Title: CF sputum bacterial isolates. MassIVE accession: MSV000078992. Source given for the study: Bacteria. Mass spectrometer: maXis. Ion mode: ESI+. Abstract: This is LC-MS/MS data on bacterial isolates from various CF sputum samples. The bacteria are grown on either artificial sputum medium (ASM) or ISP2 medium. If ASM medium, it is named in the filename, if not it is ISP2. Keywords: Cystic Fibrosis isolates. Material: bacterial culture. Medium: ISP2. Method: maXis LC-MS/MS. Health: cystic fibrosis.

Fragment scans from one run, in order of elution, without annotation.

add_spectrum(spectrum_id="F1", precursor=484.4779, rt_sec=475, peaks={133.0581: 58, 151.0699: 24, 153.0509: 22, 158.1034: 19, 171.1119: 19, 179.0679: 37, 189.2372: 24, 197.0733: 41, 202.9880: 21, 209.0363: 19, 211.0788: 77, 222.9560: 21, 227.0866: 19, 228.2273: 100, 229.2283: 26, 241.2128: 26, 246.2357: 33, 247.2401: 20, 255.2374: 24, 256.2586: 25, 270.2748: 31, 272.0599: 20, 283.2568: 74, 284.2647: 20, 311.2963: 33, 331.2041: 23, 372.9988: 20, 419.1721: 29})

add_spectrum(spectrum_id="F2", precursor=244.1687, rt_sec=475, peaks={96.9494: 13, 103.1339: 17, 120.0369: 22, 121.0439: 19, 130.0536: 13, 132.0741: 17, 134.8853: 24, 135.1142: 18, 154.0667: 18, 159.0626: 46, 160.0633: 28, 170.0465: 16, 172.0678: 32, 173.0747: 14, 175.0538: 39, 176.0609: 22, 176.1375: 5, 182.9918: 20, 184.0729: 19, 184.1023: 16, 224.0417: 7, 232.1121: 14, 242.1609: 20, 244.1664: 100})

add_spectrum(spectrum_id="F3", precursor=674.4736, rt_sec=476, peaks={58.0471: 12, 150.0651: 13, 184.0646: 16, 189.0977: 13, 267.1176: 30, 267.1696: 12, 268.1259: 21, 288.1921: 14, 293.1342: 13, 323.1820: 100, 324.1862: 29, 334.1618: 13, 335.2222: 21, 336.2215: 12, 394.2305: 12, 414.2742: 20, 415.1721: 20, 429.1249: 15, 433.1823: 43, 434.2019: 29, 464.2333: 12, 489.2426: 27, 527.2972: 31, 528.3032: 25, 578.2991: 12, 614.3743: 12, 672.4254: 16, 672.9383: 14})

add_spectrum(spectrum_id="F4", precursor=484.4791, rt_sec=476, peaks={118.1155: 21, 131.0904: 25, 133.0546: 24, 135.0819: 20, 151.0679: 33, 171.0625: 20, 179.0635: 33, 197.0763: 37, 200.1957: 49, 211.0813: 65, 216.1141: 22, 227.0777: 23, 227.1946: 23, 228.2277: 100, 241.2131: 20, 255.2264: 23, 256.2600: 44, 257.2663: 38, 271.2730: 30, 271.9911: 23, 283.2604: 60, 284.3116: 22, 311.2946: 43, 348.1883: 20, 430.3127: 24, 442.2392: 22, 464.8980: 24, 482.4734: 23})

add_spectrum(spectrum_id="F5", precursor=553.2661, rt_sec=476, peaks={135.1120: 36, 154.9967: 32, 155.0611: 38, 167.0657: 33, 190.1141: 36, 213.9755: 33, 220.1634: 33, 225.1032: 39, 235.1289: 43, 236.1264: 77, 237.1314: 40, 254.1351: 51, 262.3170: 36, 266.0358: 34, 270.1815: 32, 272.1975: 34, 276.1627: 100, 288.9119: 33, 296.2000: 36, 314.1263: 46, 331.2241: 37, 396.2755: 47, 408.2825: 45, 416.2981: 36, 425.3110: 44, 443.8138: 33, 491.3339: 42, 537.7831: 41})

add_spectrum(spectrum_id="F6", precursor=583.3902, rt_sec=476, peaks={144.0719: 28, 169.0388: 28, 173.0779: 27, 177.1043: 34, 187.0513: 28, 191.0397: 29, 209.1514: 25, 223.9584: 28, 234.1353: 25, 239.1581: 41, 245.9748: 29, 262.1849: 29, 270.0194: 31, 302.1686: 34, 318.8515: 25, 337.1873: 28, 355.1878: 28, 362.3327: 25, 367.2041: 26, 385.2168: 100, 421.2454: 34, 436.3055: 25, 437.3260: 44, 437.3824: 27, 438.3289: 33, 441.2565: 32, 580.3918: 26, 581.3941: 29})

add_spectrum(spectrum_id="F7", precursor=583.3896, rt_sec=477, peaks={104.1000: 42, 140.0617: 38, 165.1628: 69, 166.0795: 38, 173.0735: 60, 207.0561: 38, 227.0865: 39, 234.1456: 42, 239.1578: 93, 274.1675: 38, 280.1502: 41, 280.1827: 53, 281.1293: 69, 291.1541: 56, 299.2529: 38, 301.2110: 61, 304.1858: 67, 331.2149: 37, 385.2157: 100, 386.2205: 54, 413.2635: 39, 419.1558: 43, 425.3036: 46, 426.0720: 38, 437.3248: 81, 451.7325: 40, 566.4185: 37, 581.4066: 42})

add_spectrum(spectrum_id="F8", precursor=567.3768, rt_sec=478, peaks={119.1013: 25, 173.0724: 34, 205.1167: 22, 207.0647: 38, 212.1632: 22, 216.1433: 21, 241.1022: 19, 274.1313: 20, 277.1747: 100, 278.1739: 23, 279.1847: 46, 284.1061: 19, 286.1897: 21, 295.1920: 27, 296.1564: 19, 298.1663: 19, 312.3232: 19, 313.1878: 24, 314.2227: 20, 327.1554: 85, 329.1723: 44, 337.0921: 19, 417.3075: 24, 426.7705: 23, 431.1590: 20, 438.7291: 24, 439.7488: 26, 553.3408: 26})

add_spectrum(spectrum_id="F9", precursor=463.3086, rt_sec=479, peaks={75.9119: 75, 122.0903: 73, 124.1124: 61, 145.0957: 76, 162.1239: 64, 174.0470: 80, 176.1321: 80, 191.1002: 76, 194.1819: 65, 201.0029: 88, 218.1104: 100, 227.0865: 53, 232.1241: 71, 257.1831: 84, 261.0583: 56, 261.1580: 64, 271.0205: 69, 276.9947: 63, 306.1882: 63, 341.1111: 60, 350.1884: 63, 351.1833: 59, 352.1792: 57, 368.4401: 67, 385.2632: 75, 388.2094: 77, 451.0899: 60, 461.2798: 55})

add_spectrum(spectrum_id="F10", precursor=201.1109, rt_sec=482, peaks={84.9337: 62, 117.0647: 43, 130.0605: 40, 158.0710: 50, 159.0430: 54, 159.1007: 28, 169.0711: 30, 171.0729: 51, 173.1009: 49, 174.1128: 37, 183.0807: 42, 184.0959: 100, 185.1189: 45, 187.1193: 33})

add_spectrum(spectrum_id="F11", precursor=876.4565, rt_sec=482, peaks={97.0945: 17, 111.1104: 14, 173.1245: 19, 184.0688: 100, 241.1015: 18, 284.1868: 14, 335.2210: 14, 359.2225: 16, 401.3732: 16, 406.6720: 19, 468.2544: 13, 477.3260: 17, 478.3176: 14, 482.2636: 15, 486.2697: 17, 506.3741: 17, 557.3734: 18, 560.3929: 19, 562.7834: 16, 564.3751: 15, 579.8935: 16, 623.3376: 17, 646.6494: 17, 727.2745: 14, 728.9225: 19, 793.4826: 16, 874.4350: 44, 874.5029: 16})

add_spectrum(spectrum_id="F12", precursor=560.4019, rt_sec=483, peaks={54.0741: 26, 58.0454: 23, 139.1024: 20, 144.0692: 21, 161.1144: 20, 163.1399: 49, 166.0818: 20, 175.0825: 21, 181.1540: 40, 183.1680: 21, 188.0970: 23, 197.0772: 46, 199.1661: 100, 203.1010: 21, 208.1278: 20, 210.1082: 35, 217.1827: 31, 227.1920: 35, 298.1691: 25, 325.2009: 25, 417.2509: 30, 432.2909: 22, 436.3044: 29, 439.8690: 22, 491.0360: 23, 558.3735: 69, 558.4407: 37, 558.4806: 31})
